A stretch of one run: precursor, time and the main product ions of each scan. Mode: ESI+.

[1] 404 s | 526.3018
93.072	6
105.072	6
117.072	6
119.087	8
121.104	6
131.085	8
133.103	6
145.103	6
184.075	22
185.079	11
186.079	15
354.285	5
385.281	100
386.283	38

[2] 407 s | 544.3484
86.097	3
104.108	4
125.002	4
146.983	4
184.076	100
185.079	5
337.276	4
363.294	14
473.205	3
483.255	17
484.261	4
505.240	3
542.333	5
544.345	3

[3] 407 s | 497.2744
119.087	13
120.970	14
184.076	32
195.004	15
203.182	12
330.287	15
337.280	29
338.286	13
361.279	57
439.229	18
457.238	100
458.247	17
473.205	49
474.208	12

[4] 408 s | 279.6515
104.109	32
112.993	17
125.000	27
131.003	17
136.932	17
139.033	11
149.015	11
154.944	12
172.955	17
180.960	25
184.076	100
198.970	23
216.981	20
228.980	17

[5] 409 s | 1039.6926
104.109	7
184.076	14
502.338	4
520.349	100
521.353	28
522.355	5
1039.692	17

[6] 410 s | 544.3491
86.098	5
104.109	26
125.002	6
146.983	4
184.076	100
185.079	7
258.113	3
337.280	3
483.256	22
484.260	5
526.337	4
542.330	3
544.349	21

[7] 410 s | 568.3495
86.099	4
104.109	27
125.001	6
146.985	4
184.076	100
185.081	6
258.113	4
297.209	2
507.257	24
508.259	5
550.340	6
566.329	3
568.349	22

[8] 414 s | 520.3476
86.099	10
104.108	13
146.983	81
164.994	5
184.076	100
185.078	7
313.278	80
314.281	19
339.294	48
340.296	5
459.256	71
460.257	16
518.330	27
520.346	19

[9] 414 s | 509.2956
86.097	4
98.986	3
104.109	10
125.002	6
146.985	7
184.075	100
185.078	6
313.279	11
325.279	4
337.278	32
338.282	7
364.296	2
365.299	7
459.256	6

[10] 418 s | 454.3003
98.986	2
155.012	4
239.241	3
282.283	17
283.287	4
313.278	100
314.282	21
315.286	2

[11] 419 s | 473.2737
120.967	6
172.954	5
195.006	13
228.984	10
308.948	5
313.278	43
314.281	6
353.272	8
364.974	4
415.225	9
433.239	100
434.245	13
449.205	13
467.215	8

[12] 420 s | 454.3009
98.987	2
155.013	4
239.239	3
282.283	21
283.285	5
313.278	100
314.281	20
315.283	2

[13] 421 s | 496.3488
86.099	4
104.109	22
125.002	7
184.076	100
185.079	7
258.114	3
313.279	6
478.338	5
496.349	20

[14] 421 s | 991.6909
104.109	6
184.076	12
478.338	4
496.349	100
497.352	27
498.354	4
991.690	18

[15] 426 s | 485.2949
98.986	6
133.087	3
155.012	13
173.025	4
239.238	3
247.062	3
257.249	2
313.278	100
314.282	21
315.287	2
341.301	5

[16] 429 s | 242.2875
71.088	11
85.103	13
242.287	100

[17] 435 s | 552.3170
115.034	2
184.075	100
185.079	23
186.079	8
339.295	10
340.294	6
463.223	2
475.221	3
509.274	8
510.275	3
549.381	3
550.303	7

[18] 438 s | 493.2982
104.109	12
125.000	8
166.065	5
184.076	100
185.076	5
339.291	6
353.311	13

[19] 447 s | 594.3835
125.005	3
152.074	3
184.075	88
185.080	5
591.415	100
592.421	41
594.383	5

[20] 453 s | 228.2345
88.078	8
102.094	21
116.107	6
130.126	5
228.235	100

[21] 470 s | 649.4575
184.075	27
185.079	3
226.148	5
244.156	15
261.223	2
270.316	12
271.322	2
321.245	5
467.381	5
508.407	15
509.407	7
649.459	100

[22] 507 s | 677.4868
133.087	1
184.075	18
185.077	1
223.048	1
231.145	5
331.214	1
350.260	26
350.760	11
351.265	3
353.268	13
359.263	1
387.244	1
495.409	1
677.488	100

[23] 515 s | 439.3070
155.068	10
184.077	3
285.243	26
286.248	4
337.208	4
339.220	5
439.305	100

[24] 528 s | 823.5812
124.998	1
184.074	54
185.078	4
186.078	2
339.293	3
365.105	7
366.110	3
465.320	22
466.326	8
467.323	2
820.481	1
820.577	7
821.583	4
823.580	100

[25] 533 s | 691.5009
177.112	2
184.073	11
691.501	100

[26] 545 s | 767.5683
184.074	100
185.078	7
186.077	3
313.272	3
365.108	22
366.109	3
395.225	3
395.277	43
396.278	16
397.284	3
625.532	4
629.492	3
707.500	4
764.637	6

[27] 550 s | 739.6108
109.099	8
184.073	100
185.079	12
239.241	4
313.275	4
337.108	27
338.110	6
339.111	3
381.298	4
597.470	9
599.502	6
603.535	8
736.615	8

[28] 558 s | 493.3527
242.288	12
339.293	22
365.105	19
493.354	100

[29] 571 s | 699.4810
117.089	4
184.074	69
185.077	4
301.106	3
331.215	2
389.245	3
390.247	2
447.296	6
505.345	3
563.368	2
599.505	2
621.419	3
696.628	3
699.480	100

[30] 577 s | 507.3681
184.075	7
195.100	11
324.330	16
325.333	11
365.102	8
370.336	17
507.366	100

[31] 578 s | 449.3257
145.085	10
339.289	13
449.326	100

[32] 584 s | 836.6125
184.074	35
238.254	9
256.262	27
257.267	5
274.273	11
365.106	10
476.484	6
494.496	100
495.368	4
495.497	41
496.503	6
512.506	78
513.510	31
514.511	6

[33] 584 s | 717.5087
117.090	16
157.120	8
175.133	10
184.073	100
264.267	13
337.274	9
389.250	13
447.299	18
505.332	10
563.379	7
575.505	31
576.510	13
621.418	13
679.474	7

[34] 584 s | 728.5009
184.074	30
185.076	2
277.217	3
331.212	2
389.249	3
393.301	2
505.338	2
563.374	3
589.479	8
590.496	3
591.498	3
621.418	2
726.503	2
728.500	100

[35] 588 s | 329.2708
82.068	2
86.098	6
124.999	19
184.074	100
185.078	4
236.237	48
237.242	8
256.265	2
264.268	22
265.274	2
326.339	4
327.347	20

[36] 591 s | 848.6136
184.074	45
236.237	6
238.254	9
250.253	100
251.256	24
264.271	9
268.266	17
488.485	16
489.484	5
506.497	70
507.496	29
508.500	5
830.603	11
831.606	5

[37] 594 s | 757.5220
184.074	100
185.076	4
575.506	2
601.524	3
617.516	2
757.522	41

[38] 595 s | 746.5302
117.091	19
157.104	8
175.133	13
184.073	100
186.125	10
389.252	17
447.293	21
505.337	17
563.379	19
603.538	14
605.553	82
606.557	42
621.420	13
679.462	12

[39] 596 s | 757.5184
184.073	100
185.076	5
575.507	2
601.523	3
757.520	45

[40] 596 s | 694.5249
146.983	19
184.074	38
262.254	13
359.260	9
451.338	7
511.492	12
514.461	100
515.465	26
516.469	7
575.502	5
638.454	83
639.459	24
692.482	7
694.527	27

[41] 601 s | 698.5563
184.073	100
236.238	12
250.256	15
262.253	70
263.256	16
264.269	28
280.263	8
500.485	9
514.462	22
515.464	8
518.493	13
638.454	23
639.462	8
680.547	9

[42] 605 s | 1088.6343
152.071	6
220.037	16
250.048	5
448.124	4
466.134	7
623.506	100
624.509	46
625.516	13
842.536	18
843.543	9
844.540	3
872.553	4
890.556	3
1088.635	7

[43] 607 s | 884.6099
184.072	1
264.268	1
279.001	1
305.984	1
546.528	1
881.608	1
881.749	1
882.099	1
882.607	1
884.611	100

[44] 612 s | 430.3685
105.071	3
107.049	3
121.067	4
134.060	4
135.045	7
145.055	10
147.079	6
160.073	10
178.086	22
179.090	3
198.989	2
213.004	3
365.108	2
430.369	100

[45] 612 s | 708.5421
184.074	91
185.076	6
186.077	6
203.180	6
285.242	31
313.276	6
330.286	5
361.277	7
365.107	34
569.463	6
571.473	100
572.478	16
706.454	11
708.544	66

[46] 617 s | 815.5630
117.091	3
157.105	2
184.073	32
185.074	2
186.122	1
389.252	3
447.294	3
505.335	4
563.378	4
621.418	3
679.464	3
737.510	2
812.620	1
815.562	100

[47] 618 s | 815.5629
117.091	2
175.133	2
184.073	25
185.076	2
186.124	2
389.252	2
447.295	4
505.336	4
563.377	3
621.417	2
679.459	3
737.509	2
795.552	2
815.562	100

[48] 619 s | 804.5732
115.075	17
117.091	35
157.106	19
175.133	35
184.073	100
233.174	17
389.252	40
447.294	53
505.335	42
563.379	44
621.419	44
679.466	44
737.500	27
795.544	17

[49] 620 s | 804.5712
117.091	30
175.133	28
184.073	100
186.124	16
233.175	16
313.200	13
389.254	30
447.295	38
505.336	34
563.379	27
621.424	28
679.458	26
737.507	18
795.549	15

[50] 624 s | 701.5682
125.000	2
184.073	100
185.076	7
252.269	8
264.269	68
265.272	13
282.280	10
502.502	4
520.510	9
521.511	3
559.474	3
682.564	4
683.564	2

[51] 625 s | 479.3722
173.019	11
228.233	5
238.251	7
256.262	16
257.217	6
466.467	7
479.371	100

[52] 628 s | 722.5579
184.073	7
539.526	1
719.492	1
720.501	1
722.557	100

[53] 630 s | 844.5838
117.090	3
175.133	2
184.074	2
186.125	2
331.212	2
389.254	3
447.294	4
505.338	4
563.377	4
621.421	4
679.463	3
737.505	3
795.549	2
844.583	100

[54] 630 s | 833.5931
117.091	97
175.133	69
184.072	34
186.124	52
233.175	44
331.210	37
389.252	69
447.293	90
505.335	100
563.377	81
621.420	80
679.462	60
737.508	51
795.551	56

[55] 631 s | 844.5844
117.091	2
157.102	2
175.133	2
184.073	2
186.123	2
389.253	3
447.294	4
505.333	4
563.379	3
621.419	3
679.460	3
737.505	3
795.546	2
844.584	100

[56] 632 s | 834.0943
117.091	89
157.104	45
175.132	75
184.075	37
233.175	37
331.210	32
389.252	87
447.294	94
505.335	100
563.378	80
621.422	98
679.462	83
737.506	50
795.550	40

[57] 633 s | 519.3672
184.073	12
270.314	24
381.334	13
409.334	18
431.312	19
517.373	17
519.367	100

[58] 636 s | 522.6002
184.073	2
250.254	1
262.259	1
270.317	2
519.361	1
520.579	2
522.599	100

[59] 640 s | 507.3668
133.067	47
229.140	24
251.105	26
492.548	68
493.541	28
504.370	66
505.373	41
507.363	100

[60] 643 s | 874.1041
117.091	2
389.253	3
447.296	4
505.336	3
563.379	4
575.507	7
576.510	2
621.418	3
679.463	3
680.467	2
737.505	3
795.545	2
872.595	3
874.107	100

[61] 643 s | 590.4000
313.200	1
331.208	1
365.107	1
371.247	1
380.246	1
389.249	2
409.767	1
438.292	1
447.292	3
505.333	2
563.378	3
587.548	1
588.555	1
590.400	100

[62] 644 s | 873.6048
117.091	2
175.134	2
186.124	2
389.252	2
447.294	3
505.336	3
563.377	4
575.506	6
621.421	3
679.463	3
737.504	2
795.549	2
853.580	1
873.605	100

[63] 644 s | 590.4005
117.091	1
313.199	1
365.101	2
380.244	2
389.256	3
409.268	1
429.280	1
438.289	1
447.290	2
467.312	1
505.340	2
563.380	3
588.553	1
590.401	100

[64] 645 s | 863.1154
117.091	100
157.122	43
175.134	79
186.124	53
233.175	63
389.251	79
447.294	86
505.334	90
563.378	84
621.421	75
679.462	86
737.504	69
795.548	53
853.594	36

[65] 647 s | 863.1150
117.091	93
157.103	43
175.133	87
186.123	52
233.175	58
389.253	92
447.295	84
505.337	81
563.377	84
621.420	100
679.463	89
737.508	82
795.548	53
853.588	43

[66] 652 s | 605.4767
293.209	12
321.238	12
349.234	8
380.248	8
389.254	12
409.270	8
409.773	7
438.285	6
447.292	11
467.316	12
496.331	7
563.379	7
603.427	9
605.477	100

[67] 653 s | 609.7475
311.260	2
339.289	3
380.247	3
389.252	5
409.268	2
438.281	2
447.299	3
496.336	2
505.331	4
563.377	3
564.377	2
606.480	4
607.487	11
609.749	100

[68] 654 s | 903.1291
117.091	2
157.104	2
186.123	2
389.250	2
447.296	3
505.338	3
563.376	3
601.523	4
621.418	2
679.460	3
737.506	3
795.550	2
901.625	3
903.128	100

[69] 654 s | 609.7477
117.090	3
311.258	3
313.275	4
339.294	4
380.244	2
438.291	3
447.285	3
467.311	2
505.340	3
563.373	4
575.505	3
606.477	6
607.484	5
609.749	100

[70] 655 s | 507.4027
492.552	13
493.555	6
507.404	100

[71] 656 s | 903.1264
117.091	2
186.125	2
389.253	3
447.296	3
505.336	3
563.379	3
601.519	3
621.422	4
679.462	3
737.507	3
795.550	2
853.591	2
901.617	2
903.128	100

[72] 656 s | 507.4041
492.554	58
493.555	19
507.404	100

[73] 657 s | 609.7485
117.092	2
313.199	2
313.274	2
380.243	1
389.254	3
409.270	2
438.289	2
447.293	4
467.307	2
496.332	2
505.339	3
563.376	2
607.496	2
609.748	100

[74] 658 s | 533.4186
229.182	7
262.253	32
280.262	12
282.281	7
339.294	8
365.110	6
531.358	7
531.390	12
533.420	100

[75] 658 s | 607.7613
117.091	25
157.103	21
313.197	23
313.276	25
380.247	22
389.253	34
409.263	23
438.287	29
447.292	46
467.315	31
496.326	26
505.337	38
563.379	35
605.478	100

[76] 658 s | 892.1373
117.091	96
157.103	59
175.133	84
233.175	56
389.250	81
447.291	89
505.337	84
550.557	46
563.377	94
568.567	47
621.422	94
679.464	72
737.503	100
795.544	55

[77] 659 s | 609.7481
157.105	2
313.273	2
351.227	2
380.251	2
380.751	1
389.252	3
438.292	2
447.293	4
467.310	2
505.336	2
563.386	3
564.381	1
607.497	4
609.749	100

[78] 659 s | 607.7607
117.089	11
293.210	11
313.201	16
313.273	30
351.224	12
380.247	12
409.274	18
438.290	15
447.296	39
467.308	18
496.330	19
505.334	30
563.383	18
605.478	100

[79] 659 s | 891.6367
117.092	100
157.120	37
175.132	87
186.124	50
233.175	58
389.251	76
447.294	83
505.337	70
563.379	76
621.420	72
679.462	95
737.506	55
795.542	51
853.589	36

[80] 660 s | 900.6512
117.091	83
175.132	65
186.123	42
389.252	53
447.297	69
505.332	86
562.556	45
563.378	73
601.519	84
621.423	99
679.466	95
737.501	100
795.550	64
853.591	47

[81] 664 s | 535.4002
109.102	9
256.262	10
257.174	16
271.188	11
279.154	8
282.280	12
365.110	10
383.317	11
397.339	6
425.369	17
439.388	10
520.508	11
533.288	7
535.399	100

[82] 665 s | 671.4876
184.074	12
289.176	8
291.191	6
317.209	14
319.226	10
337.272	15
355.281	7
383.314	11
443.282	6
445.292	7
585.453	6
629.371	9
669.954	6
671.490	100

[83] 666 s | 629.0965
319.224	2
351.228	3
355.288	2
371.239	2
389.249	3
409.265	3
438.292	4
447.296	4
467.312	1
496.838	2
505.330	2
563.384	3
621.419	3
629.095	100

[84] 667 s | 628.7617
117.092	1
175.133	1
313.199	2
380.245	2
389.254	2
409.267	2
438.288	2
447.290	4
467.310	2
496.331	2
505.338	3
563.378	3
621.421	4
628.762	100

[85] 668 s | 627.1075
117.090	45
313.199	48
355.283	68
380.248	60
381.303	40
389.254	92
409.267	60
438.288	87
447.294	100
467.312	53
496.336	44
505.335	83
563.377	69
621.417	78

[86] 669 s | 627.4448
351.225	39
355.284	66
381.297	39
389.253	72
409.266	62
438.290	61
447.295	100
467.307	60
496.328	57
505.336	78
521.458	35
525.353	39
563.379	41
621.424	68

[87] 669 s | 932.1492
117.091	2
157.104	2
175.131	2
389.251	1
447.295	3
505.338	3
563.378	3
621.419	3
679.467	3
737.503	3
795.549	2
853.592	2
930.640	2
932.149	100

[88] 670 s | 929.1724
117.091	50
157.121	43
175.133	45
186.125	62
352.077	73
389.252	45
447.295	74
505.334	65
563.378	71
564.379	44
621.421	100
679.462	88
737.507	96
795.549	62

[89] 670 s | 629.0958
117.090	2
313.200	1
380.245	2
389.253	3
409.267	3
438.289	2
447.294	3
467.307	2
496.333	2
505.338	3
525.351	1
563.379	2
621.424	2
629.096	100

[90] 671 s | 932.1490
157.102	1
175.132	1
186.124	2
389.255	2
447.295	2
505.334	3
563.381	3
621.421	2
679.465	3
737.505	3
795.548	2
853.593	2
929.676	1
932.149	100

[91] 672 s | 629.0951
313.196	1
380.247	3
389.253	2
409.269	2
438.288	3
438.790	1
447.296	3
467.311	2
496.327	1
505.338	3
563.384	2
621.420	2
622.426	1
629.096	100

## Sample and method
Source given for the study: food metagenome
Mass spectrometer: maXis
Preparation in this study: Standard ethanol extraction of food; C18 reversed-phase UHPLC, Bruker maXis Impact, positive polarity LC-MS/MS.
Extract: ethanol
Method: C18 RP-UHPLC, maXis Impact, positive LC-MS/MS
Material: Cucumber_cooked_fat_added_in_cooking
Data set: GFOP - Food - Plate13 complex
